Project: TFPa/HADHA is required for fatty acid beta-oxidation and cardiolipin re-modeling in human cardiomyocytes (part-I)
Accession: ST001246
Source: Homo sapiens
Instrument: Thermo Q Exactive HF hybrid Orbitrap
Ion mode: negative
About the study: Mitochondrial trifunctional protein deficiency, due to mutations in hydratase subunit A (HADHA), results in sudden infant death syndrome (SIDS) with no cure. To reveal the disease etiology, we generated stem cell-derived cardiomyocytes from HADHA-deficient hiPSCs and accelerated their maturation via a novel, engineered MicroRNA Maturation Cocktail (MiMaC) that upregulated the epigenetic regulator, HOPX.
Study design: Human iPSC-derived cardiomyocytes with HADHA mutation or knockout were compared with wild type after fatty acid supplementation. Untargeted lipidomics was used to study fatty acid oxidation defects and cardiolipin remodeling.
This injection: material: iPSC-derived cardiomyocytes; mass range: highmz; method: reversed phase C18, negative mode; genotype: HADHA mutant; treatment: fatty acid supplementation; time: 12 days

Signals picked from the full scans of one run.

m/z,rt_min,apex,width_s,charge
1480.2485,9.17,3.7e4,4,1
1575.9326,9.17,3.0e4,3,-
1647.9575,9.17,2.8e4,10,-
1638.9533,9.17,2.8e4,3,-
1481.2082,9.17,2.6e4,4,-
1723.9673,9.17,2.3e4,5,-
1684.9759,9.17,2.3e4,1,-
1699.9439,9.17,2.2e4,2,-
1422.9541,9.17,2.2e4,2,-
1664.9659,9.18,2.4e4,5,-
1646.9557,9.19,3.2e4,5,-
1571.0030,9.20,6.6e4,6,-
1660.0007,9.20,4.3e4,4,-
1389.9836,9.20,2.8e4,6,-
1644.9585,9.20,4.0e4,6,-
1523.9920,9.20,7.1e4,6,1
1666.0248,9.20,5.8e4,3,1
1651.9979,9.20,4.0e4,5,1
1409.9851,9.20,2.7e4,5,1
1585.0176,9.21,1.9e5,6,1
1586.9888,9.21,1.5e5,5,1
1415.9983,9.21,7.7e4,6,-
1570.0006,9.21,7.5e4,5,-
1436.0041,9.21,6.5e4,6,1
1266.9400,9.21,4.8e4,5,1
1645.9563,9.21,4.0e4,7,-
1418.0068,9.21,3.7e4,5,-
1620.9325,9.21,3.7e4,3,-
1606.9969,9.21,3.6e4,4,-
1661.0077,9.21,3.6e4,5,-
1572.0041,9.21,3.6e4,6,-
1390.9855,9.21,3.5e4,5,-
1668.9917,9.21,3.4e4,6,1
1298.9014,9.21,3.3e4,4,1
1610.0352,9.21,3.0e4,8,-
1469.9449,9.21,2.3e4,5,-
1613.0132,9.21,2.2e4,9,-
1292.9558,9.22,4.2e4,5,-
1417.0003,9.23,7.0e4,6,-
1611.0362,9.23,2.9e4,6,1
